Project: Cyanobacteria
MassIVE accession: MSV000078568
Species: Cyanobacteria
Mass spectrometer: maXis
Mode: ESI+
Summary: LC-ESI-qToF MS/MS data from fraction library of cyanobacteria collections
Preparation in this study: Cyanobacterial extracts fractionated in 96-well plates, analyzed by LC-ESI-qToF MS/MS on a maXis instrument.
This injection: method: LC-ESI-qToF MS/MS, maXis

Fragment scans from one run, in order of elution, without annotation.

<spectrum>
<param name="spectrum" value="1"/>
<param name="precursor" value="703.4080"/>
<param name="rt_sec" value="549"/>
<m_z>93.071 109.024 133.082 156.107 158.959 186.138 233.195 251.200 263.146 294.950 366.367 427.868 430.912 479.434 487.371 501.306 502.304 522.448 540.459 541.467 542.467 583.451 601.414 621.488 623.444 623.504 665.430 667.908 674.431 686.521 699.988 700.484 700.610 701.384 701.478 703.403</m_z>
<intensity>6 6 7 7 7 6 6 6 7 6 6 6 15 6 7 9 8 18 50 32 10 10 6 6 6 6 7 10 8 6 6 7 7 7 22 100</intensity>
</spectrum>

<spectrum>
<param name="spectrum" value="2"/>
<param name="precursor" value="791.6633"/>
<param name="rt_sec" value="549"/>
<m_z>169.956 205.192 230.150 233.182 264.080 315.224 321.179 363.178 373.179 386.276 389.192 404.324 437.202 453.219 455.178 467.370 470.343 486.151 503.313 575.417 592.825 611.416 629.432 631.481 631.876 657.476 723.478 726.431 742.521 753.396 762.267 764.428 773.512 789.445 789.520 791.655</m_z>
<intensity>6 8 7 5 5 5 5 6 5 5 6 5 5 5 5 5 6 5 5 6 5 5 6 8 5 5 6 5 5 5 6 5 5 5 13 100</intensity>
</spectrum>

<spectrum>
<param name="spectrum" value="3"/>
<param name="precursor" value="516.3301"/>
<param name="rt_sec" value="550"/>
<m_z>171.137 226.216 227.199 228.203 311.284 380.260 451.427 505.838 513.453 513.758 513.844 514.347 514.466 516.326</m_z>
<intensity>4 1 3 1 1 1 1 1 1 1 2 1 1 100</intensity>
</spectrum>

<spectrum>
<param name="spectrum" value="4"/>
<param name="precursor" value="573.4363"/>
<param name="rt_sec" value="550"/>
<m_z>95.077 105.067 130.053 144.932 149.122 159.113 191.100 193.152 215.146 227.203 236.207 239.184 241.195 265.187 295.226 300.994 301.166 337.303 349.183 380.350 428.363 439.232 461.331 498.391 507.304 516.323 539.853 541.839 553.449 563.402 569.327 570.487 571.490 571.802 571.876 573.432</m_z>
<intensity>2 2 2 2 2 2 2 2 2 2 2 2 2 2 2 2 2 2 2 2 2 2 2 2 2 2 2 2 2 2 2 2 2 3 2 100</intensity>
</spectrum>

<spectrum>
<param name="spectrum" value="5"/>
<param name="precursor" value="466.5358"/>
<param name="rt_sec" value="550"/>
<m_z>139.070 155.095 177.092 188.107 189.126 192.981 219.117 240.281 242.271 273.141 275.204 287.266 333.167 374.269 401.340 446.365 447.247 460.737 463.276 464.261 464.778 464.864 466.535</m_z>
<intensity>5 4 5 5 5 6 4 5 6 5 5 4 4 4 5 5 4 5 6 12 4 4 100</intensity>
</spectrum>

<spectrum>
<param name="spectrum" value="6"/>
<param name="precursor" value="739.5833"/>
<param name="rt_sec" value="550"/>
<m_z>149.136 170.112 174.080 213.168 226.950 254.254 264.180 265.177 274.096 277.212 362.933 398.208 404.120 414.265 428.853 439.340 460.297 469.256 469.287 499.334 501.199 510.379 517.433 523.274 580.115 607.050 607.436 622.342 645.482 663.450 672.307 691.453 736.492 736.537 737.561 739.577</m_z>
<intensity>5 4 4 4 6 4 9 5 4 4 5 4 4 6 4 4 5 6 4 4 4 4 4 4 4 4 5 4 4 4 4 4 5 6 11 100</intensity>
</spectrum>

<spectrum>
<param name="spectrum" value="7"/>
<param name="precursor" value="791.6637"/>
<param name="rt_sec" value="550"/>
<m_z>129.052 139.112 215.955 226.952 228.129 231.169 257.108 308.285 309.124 313.273 319.167 333.956 353.226 357.353 362.924 381.239 449.181 452.308 460.135 466.542 474.175 512.468 516.323 525.334 543.475 642.512 659.452 727.449 742.597 760.565 763.301 788.503 788.994 789.520 789.923 791.660</m_z>
<intensity>9 6 5 9 5 6 7 5 6 11 5 6 7 5 5 5 5 6 5 6 6 6 5 5 6 5 5 8 8 5 5 10 6 11 7 100</intensity>
</spectrum>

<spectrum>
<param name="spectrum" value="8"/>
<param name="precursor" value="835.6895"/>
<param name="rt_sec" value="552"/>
<m_z>209.071 211.151 226.948 237.126 245.140 249.129 269.140 288.932 294.179 311.930 313.268 343.265 361.023 378.931 386.230 430.915 431.925 457.334 466.553 560.256 561.613 593.160 623.430 623.530 634.871 643.482 654.555 658.814 724.422 731.365 747.971 785.879 815.586 816.592 820.966 835.686</m_z>
<intensity>4 4 17 4 4 4 5 5 4 5 5 5 5 4 4 6 4 5 4 4 4 5 4 4 4 5 4 5 4 4 5 4 4 4 4 100</intensity>
</spectrum>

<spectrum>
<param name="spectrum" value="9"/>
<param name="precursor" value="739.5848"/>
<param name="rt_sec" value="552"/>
<m_z>141.077 158.965 174.031 190.072 226.216 226.946 231.224 264.184 265.188 265.966 271.237 272.224 279.214 368.321 369.980 415.068 429.303 461.382 479.373 517.430 540.469 577.468 604.415 670.436 692.695 702.858 712.212 725.496 735.911 737.103 737.314 737.378 737.458 737.565 737.633 739.581</m_z>
<intensity>5 7 6 5 5 5 5 6 5 6 5 5 5 5 6 6 5 5 6 5 5 5 5 5 5 6 6 7 5 6 5 7 7 12 5 100</intensity>
</spectrum>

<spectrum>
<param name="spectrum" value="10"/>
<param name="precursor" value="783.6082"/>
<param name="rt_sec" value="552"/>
<m_z>127.162 133.099 149.017 158.965 200.101 203.060 224.115 226.951 255.241 269.042 275.201 309.205 321.149 326.304 332.216 350.304 362.922 375.028 406.047 425.279 447.905 470.277 535.460 557.470 561.382 579.474 607.467 655.503 710.433 756.499 779.336 779.504 780.486 781.594 781.705 783.606</m_z>
<intensity>8 9 8 7 7 8 7 10 7 8 7 7 7 7 9 10 7 8 7 7 7 8 9 8 9 12 7 7 8 7 7 12 12 62 8 100</intensity>
</spectrum>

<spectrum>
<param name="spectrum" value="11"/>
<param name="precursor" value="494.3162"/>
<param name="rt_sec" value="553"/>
<m_z>141.086 171.140 196.084 199.173 226.219 226.955 228.207 240.281 242.287 249.115 254.247 254.292 255.251 268.295 282.319 288.929 289.257 301.194 311.292 353.309 373.711 411.181 477.858 485.840 491.840 491.997 492.555 494.315</m_z>
<intensity>3 3 3 4 3 3 3 3 3 3 3 3 3 4 3 3 3 3 6 3 3 4 3 3 6 4 5 100</intensity>
</spectrum>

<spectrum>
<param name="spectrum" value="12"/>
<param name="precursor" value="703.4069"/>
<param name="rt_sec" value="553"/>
<m_z>138.088 139.070 156.102 158.075 175.117 176.093 180.087 226.950 227.231 254.254 288.925 294.941 337.172 342.286 367.863 370.260 379.370 384.374 385.401 431.307 432.890 435.399 439.374 480.555 522.445 526.481 540.455 540.543 543.451 583.460 634.885 686.467 700.425 701.400 701.475 703.402</m_z>
<intensity>6 7 5 6 6 7 5 13 6 6 5 5 6 5 6 5 6 7 7 6 6 5 6 5 5 6 12 5 9 6 6 5 6 8 30 100</intensity>
</spectrum>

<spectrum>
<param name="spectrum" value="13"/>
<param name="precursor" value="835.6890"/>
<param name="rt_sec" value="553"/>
<m_z>128.948 134.984 211.119 223.208 226.951 226.976 229.155 275.036 289.856 293.139 295.235 320.303 359.973 362.163 409.193 424.914 427.137 435.195 441.266 443.296 474.826 498.090 498.903 509.198 524.838 567.478 567.895 627.303 635.450 667.728 696.477 703.855 753.365 767.172 772.175 835.685</m_z>
<intensity>6 5 7 5 13 7 5 5 6 5 5 5 5 5 5 5 5 4 5 5 6 4 5 5 5 5 6 5 5 6 5 5 6 5 7 100</intensity>
</spectrum>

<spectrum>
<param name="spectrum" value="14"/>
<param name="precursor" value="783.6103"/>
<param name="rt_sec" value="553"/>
<m_z>105.032 137.126 161.097 163.107 184.205 201.113 226.954 227.955 237.013 304.916 308.184 356.857 364.215 397.276 398.693 407.376 431.917 445.369 470.296 475.234 488.348 507.121 511.375 512.816 539.193 579.948 623.277 647.760 681.499 764.473 774.527 780.491 781.405 781.499 781.594 783.602</m_z>
<intensity>5 6 6 6 6 5 13 7 6 5 6 6 6 6 7 6 6 5 8 6 5 7 6 5 5 5 5 6 5 6 6 12 5 12 74 100</intensity>
</spectrum>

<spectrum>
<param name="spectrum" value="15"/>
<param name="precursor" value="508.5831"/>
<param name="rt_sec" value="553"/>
<m_z>127.050 128.946 139.072 155.072 158.153 162.135 171.131 177.161 182.083 199.030 211.119 226.952 227.045 227.198 242.247 249.855 250.961 254.289 270.975 288.928 305.903 306.896 318.787 377.139 383.668 404.028 404.200 463.244 470.188 475.390 481.782 483.255 493.260 505.399 506.650 508.577</m_z>
<intensity>9 8 10 8 8 7 8 9 9 8 9 9 9 8 8 7 8 8 8 8 9 8 8 10 9 9 9 11 8 8 10 7 7 11 8 100</intensity>
</spectrum>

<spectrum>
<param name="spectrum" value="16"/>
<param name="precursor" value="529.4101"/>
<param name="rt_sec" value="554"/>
<m_z>76.877 117.069 133.083 137.129 147.114 226.952 227.197 239.042 243.152 261.146 261.219 279.231 280.229 353.294 356.124 356.210 375.155 385.229 387.247 413.318 444.101 483.263 485.392 494.313 494.503 494.813 495.317 495.820 496.323 497.286 507.183 510.416 511.874 527.323 527.435 529.406</m_z>
<intensity>3 3 3 3 3 3 5 3 3 3 3 3 3 3 3 3 3 3 3 3 3 3 3 24 3 27 16 4 4 4 3 5 3 4 3 100</intensity>
</spectrum>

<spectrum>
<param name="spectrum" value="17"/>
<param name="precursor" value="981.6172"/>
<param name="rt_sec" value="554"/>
<m_z>164.921 269.254 288.918 319.840 327.383 391.989 395.362 405.137 424.906 430.904 447.909 458.309 489.175 491.286 504.408 523.111 529.077 537.908 544.293 553.291 580.471 593.272 623.261 708.599 725.038 814.841 815.336 888.319 904.312 925.587 953.017 961.564 978.629 979.601 979.658 981.614</m_z>
<intensity>4 4 4 4 4 4 4 3 4 5 3 3 4 4 4 3 4 4 4 5 4 4 4 4 3 5 4 4 3 4 8 4 4 3 4 100</intensity>
</spectrum>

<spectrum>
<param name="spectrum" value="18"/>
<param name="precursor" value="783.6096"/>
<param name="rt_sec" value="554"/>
<m_z>158.965 171.136 238.978 252.875 258.178 262.894 307.172 308.233 309.209 309.895 340.259 366.905 429.092 443.333 500.772 506.789 512.354 532.379 566.904 576.211 577.870 610.548 628.859 647.395 690.705 707.434 715.301 718.498 733.447 736.417 754.517 779.514 780.486 781.503 781.588 783.606</m_z>
<intensity>8 9 8 8 8 7 8 12 8 8 8 9 10 8 9 8 8 10 9 8 9 9 9 8 9 8 8 8 9 8 8 8 10 11 55 100</intensity>
</spectrum>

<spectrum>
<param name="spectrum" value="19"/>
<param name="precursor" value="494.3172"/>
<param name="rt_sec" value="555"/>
<m_z>171.175 227.248 232.173 288.987 311.364 491.408 491.938 492.418</m_z>
<intensity>98 100 21 29 21 66 24 38</intensity>
</spectrum>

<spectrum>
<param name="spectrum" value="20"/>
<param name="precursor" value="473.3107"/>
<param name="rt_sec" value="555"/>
<m_z>109.125 162.976 167.106 171.174 172.177 183.214 200.992 205.239 210.150 227.250 228.262 235.280 264.259 273.160 304.143 311.363 315.321 317.183 320.923 328.308 329.065 333.155 371.305 431.265 437.429 457.462 462.420 470.396 470.868 471.044 471.392 471.528</m_z>
<intensity>20 18 18 89 20 19 21 25 18 100 15 17 20 18 15 35 18 18 15 15 15 18 22 16 18 30 21 18 43 18 34 17</intensity>
</spectrum>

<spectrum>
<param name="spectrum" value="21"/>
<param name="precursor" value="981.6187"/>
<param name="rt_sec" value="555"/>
<m_z>49.014 105.083 174.972 193.166 202.171 255.251 337.251 357.189 363.001 409.429 441.289 457.283 464.016 495.224 515.452 523.464 535.321 538.259 551.407 568.481 574.443 611.558 622.202 625.598 645.909 659.504 662.516 703.018 754.613 819.670 839.149 843.774 893.755 934.216 937.675 979.785</m_z>
<intensity>100 75 71 63 76 86 64 73 86 64 66 64 76 61 68 70 73 64 90 63 83 75 68 95 61 63 68 64 66 66 75 63 70 66 64 95</intensity>
</spectrum>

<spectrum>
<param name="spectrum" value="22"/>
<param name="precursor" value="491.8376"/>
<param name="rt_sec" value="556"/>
<m_z>171.169 183.208 191.223 227.246 228.261 247.228 268.202 273.098 279.244 288.978 295.287 381.962 411.409 425.446 458.470 468.830 475.482 479.153 483.389 483.936 488.476</m_z>
<intensity>68 50 47 100 84 42 47 48 44 78 48 48 41 58 55 41 49 56 55 51 66</intensity>
</spectrum>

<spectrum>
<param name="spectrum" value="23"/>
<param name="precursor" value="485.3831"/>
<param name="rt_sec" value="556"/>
<m_z>95.109 151.132 159.159 169.052 171.169 172.185 181.933 198.026 227.248 235.249 275.243 303.290 339.374 345.208 350.960 352.976 357.388 359.206 415.408 441.351 441.527 451.377 457.934 465.492 467.874 477.499 481.292 482.370 482.413 483.389 483.453 483.857</m_z>
<intensity>45 42 43 27 56 40 30 30 100 33 30 33 42 29 31 39 33 30 41 36 30 32 35 33 34 29 25 25 28 28 51 30</intensity>
</spectrum>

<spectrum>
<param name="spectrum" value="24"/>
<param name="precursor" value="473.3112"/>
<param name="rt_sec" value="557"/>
<m_z>171.211 195.216 199.256 273.298 321.196 367.867 373.259 382.905 408.314 411.494 412.249 417.370 430.347 432.491 437.523 459.483 469.742 470.511 471.001 471.490 471.526</m_z>
<intensity>79 45 55 60 52 53 47 45 52 80 51 48 53 51 52 96 55 90 63 78 100</intensity>
</spectrum>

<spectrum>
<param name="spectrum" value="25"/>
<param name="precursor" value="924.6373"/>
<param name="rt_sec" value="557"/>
<m_z>148.191 243.039 310.315 383.365 421.316 430.676 528.759 683.668 922.008 922.152 922.247 922.412 923.011</m_z>
<intensity>1 1 1 1 1 1 1 1 100 1 1 5 41</intensity>
</spectrum>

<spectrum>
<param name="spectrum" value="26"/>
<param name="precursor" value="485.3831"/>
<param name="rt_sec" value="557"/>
<m_z>130.043 170.172 177.842 182.069 189.087 195.219 221.845 243.238 251.216 269.271 307.034 337.287 361.821 364.013 376.427 395.440 402.474 421.426 439.015 447.544 451.489 451.986 452.495 459.461 465.527 482.478 482.556 482.665 482.727 483.028 483.473 483.543 483.740</m_z>
<intensity>45 46 38 38 54 57 40 47 40 38 42 44 47 42 39 43 38 51 52 43 100 55 56 43 47 55 44 51 49 55 47 49 88</intensity>
</spectrum>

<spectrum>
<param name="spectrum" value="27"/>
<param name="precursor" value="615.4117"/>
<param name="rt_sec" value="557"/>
<m_z>112.121 133.139 151.174 171.181 231.241 255.265 267.315 275.316 292.181 323.365 335.362 341.346 346.059 359.432 371.388 381.259 403.469 424.431 455.531 482.079 486.996 505.958 532.597 542.581 553.285 569.681 570.651 571.516 591.621 595.647 595.768 597.738 612.631 612.724 613.606 613.695</m_z>
<intensity>26 26 18 19 20 28 21 17 19 22 26 20 18 22 20 23 20 22 26 21 22 25 27 22 20 19 39 24 20 19 17 19 25 22 89 100</intensity>
</spectrum>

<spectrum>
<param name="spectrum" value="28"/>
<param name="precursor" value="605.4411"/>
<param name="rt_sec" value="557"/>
<m_z>139.094 198.060 199.250 201.038 210.175 215.273 225.172 242.267 293.334 332.968 337.345 379.409 384.363 389.010 395.400 435.336 435.506 438.477 477.543 481.520 486.552 499.112 517.569 541.395 544.628 550.623 557.220 559.631 560.641 561.651 569.581 587.689 588.683 593.623 602.160 603.664</m_z>
<intensity>28 28 34 36 30 33 27 30 36 28 29 34 31 31 27 30 32 28 30 27 33 31 54 30 27 27 39 100 72 32 30 52 32 28 28 63</intensity>
</spectrum>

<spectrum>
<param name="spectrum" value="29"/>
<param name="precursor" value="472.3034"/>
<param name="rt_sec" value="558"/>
<m_z>145.167 171.210 172.214 173.166 196.174 217.211 233.179 235.299 240.205 243.753 273.281 293.332 301.319 303.254 334.335 345.296 398.394 423.972 457.549 469.514 470.003</m_z>
<intensity>57 100 52 58 62 54 58 50 58 67 54 56 62 75 52 51 52 67 70 93 65</intensity>
</spectrum>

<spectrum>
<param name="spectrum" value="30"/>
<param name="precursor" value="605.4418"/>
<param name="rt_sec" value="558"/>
<m_z>123.096 206.254 227.053 254.149 259.134 279.327 289.299 293.329 352.369 365.384 366.385 403.448 408.456 421.478 462.559 503.582 505.581 518.604 518.651 519.622 527.683 536.643 538.544 541.616 547.639 559.632 560.637 571.559 571.668 582.240 587.677 589.782 601.642 603.147 603.660 603.783</m_z>
<intensity>29 25 27 32 25 23 38 27 24 73 35 23 24 23 23 36 26 32 27 23 23 23 23 26 40 100 57 36 24 25 43 26 30 24 77 25</intensity>
</spectrum>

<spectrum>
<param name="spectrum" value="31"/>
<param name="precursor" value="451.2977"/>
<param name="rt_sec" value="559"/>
<m_z>133.158 161.125 165.189 171.208 210.198 218.748 276.893 291.273 367.306 368.365 388.456 420.993 427.134 448.475 448.979 449.472</m_z>
<intensity>39 38 33 100 37 36 37 34 30 27 42 30 29 29 43 34</intensity>
</spectrum>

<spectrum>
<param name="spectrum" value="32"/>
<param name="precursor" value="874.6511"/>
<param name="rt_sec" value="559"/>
<m_z>131.119 133.142 159.026 175.010 192.149 201.044 227.048 240.075 240.291 299.038 328.143 344.379 365.397 405.366 431.107 452.989 515.594 589.971 713.898 737.261 738.223 790.804 807.868 857.955 858.958 861.329 870.941 872.037 872.989</m_z>
<intensity>68 78 94 69 80 71 95 65 66 74 72 68 66 66 69 66 68 75 75 69 66 66 75 75 65 66 68 100 66</intensity>
</spectrum>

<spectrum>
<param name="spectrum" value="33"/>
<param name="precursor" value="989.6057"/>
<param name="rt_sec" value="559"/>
<m_z>159.035 165.076 227.289 294.332 301.344 307.320 315.353 347.252 355.060 357.047 369.032 460.515 473.420 499.151 549.572 551.525 571.663 584.356 675.613 745.712 746.207 783.699 860.330 883.673 904.189 905.950 919.427 922.005 922.339 922.388 923.014 924.019 925.021 944.710 986.065 988.063</m_z>
<intensity>5 4 4 4 4 4 4 5 6 4 4 5 4 4 4 4 5 4 4 7 4 4 4 4 4 5 4 100 5 4 55 19 24 4 6 4</intensity>
</spectrum>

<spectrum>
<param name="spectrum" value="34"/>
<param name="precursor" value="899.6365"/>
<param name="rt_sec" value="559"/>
<m_z>132.151 158.170 171.129 171.210 172.212 173.208 199.255 221.234 223.226 227.044 303.345 304.348 315.327 358.056 359.428 435.476 465.540 479.525 501.275 520.496 522.278 523.588 531.573 570.631 580.671 591.497 625.677 729.697 732.604 747.745 831.710 853.843 866.214 895.953 896.974 897.970</m_z>
<intensity>8 7 8 100 20 8 10 7 8 13 16 9 9 9 14 11 8 11 22 7 8 8 9 8 8 10 8 9 8 9 8 10 10 55 38 26</intensity>
</spectrum>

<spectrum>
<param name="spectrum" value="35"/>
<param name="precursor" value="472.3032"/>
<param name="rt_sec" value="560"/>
<m_z>109.146 127.165 137.150 140.134 159.145 171.211 183.193 197.179 227.041 233.161 271.110 287.338 370.387 380.369 402.969 431.507 439.541 453.485 462.507 463.450 469.487 470.018 470.333 470.486</m_z>
<intensity>100 83 75 80 75 83 73 85 69 91 81 71 71 73 66 66 91 83 66 95 73 69 69 98</intensity>
</spectrum>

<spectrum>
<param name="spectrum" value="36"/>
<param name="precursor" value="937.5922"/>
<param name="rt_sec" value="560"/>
<m_z>159.032 201.041 281.093 322.020 337.283 364.306 407.148 418.094 467.492 494.767 499.912 508.086 511.723 531.082 546.641 556.182 573.826 581.606 582.466 613.768 649.791 680.704 706.736 738.840 822.724 829.908 835.981 840.586 870.144 870.978 883.922 889.880 890.022 895.953 926.116 934.050</m_z>
<intensity>67 80 67 68 75 67 82 65 72 63 70 65 65 63 68 65 63 68 73 73 68 68 72 100 65 70 85 77 68 63 75 70 63 68 65 80</intensity>
</spectrum>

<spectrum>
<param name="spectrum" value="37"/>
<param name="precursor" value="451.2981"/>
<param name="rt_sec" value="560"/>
<m_z>121.149 159.171 171.208 189.125 318.063 357.393 361.409 385.390 393.376 395.428 431.485 448.483 449.431</m_z>
<intensity>76 48 100 57 61 57 59 47 51 56 63 97 45</intensity>
</spectrum>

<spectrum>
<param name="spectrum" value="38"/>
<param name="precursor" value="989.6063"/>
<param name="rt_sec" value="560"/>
<m_z>149.156 159.035 197.237 229.190 243.036 259.188 259.243 263.300 287.338 363.246 391.136 417.341 421.414 431.096 432.148 467.711 491.580 515.531 542.488 567.601 577.461 605.496 612.565 613.615 659.622 886.883 917.985 921.813 922.006 923.010 924.010 936.644 960.031 987.039 988.072 989.616</m_z>
<intensity>8 12 8 9 8 8 10 10 9 12 9 8 7 7 10 9 8 7 9 7 8 8 9 8 10 9 11 7 100 41 47 8 7 9 12 12</intensity>
</spectrum>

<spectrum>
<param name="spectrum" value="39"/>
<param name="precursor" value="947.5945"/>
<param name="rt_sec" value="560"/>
<m_z>122.131 131.142 134.164 192.204 227.048 266.066 355.266 431.091 453.527 470.479 516.471 522.812 540.616 570.702 593.064 604.776 606.589 651.767 674.207 678.675 678.836 697.836 715.665 738.153 743.832 852.000 878.954 879.977 880.116 880.984 881.984 882.212 944.029 944.746 945.948 946.016</m_z>
<intensity>7 8 6 7 17 7 7 7 8 7 8 6 9 8 7 7 7 7 7 8 7 8 7 7 7 7 7 100 7 50 15 7 12 7 9 14</intensity>
</spectrum>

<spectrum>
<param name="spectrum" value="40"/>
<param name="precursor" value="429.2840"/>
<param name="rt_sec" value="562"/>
<m_z>115.124 136.175 147.179 152.177 156.131 159.031 163.214 199.250 219.273 223.267 227.047 228.058 243.266 244.251 246.965 251.203 289.038 314.996 359.364 363.064 365.332 379.880 397.409 426.463 426.956 427.450 427.492</m_z>
<intensity>31 22 29 29 26 52 41 23 29 22 100 24 26 30 23 31 27 31 25 24 29 29 31 26 56 26 26</intensity>
</spectrum>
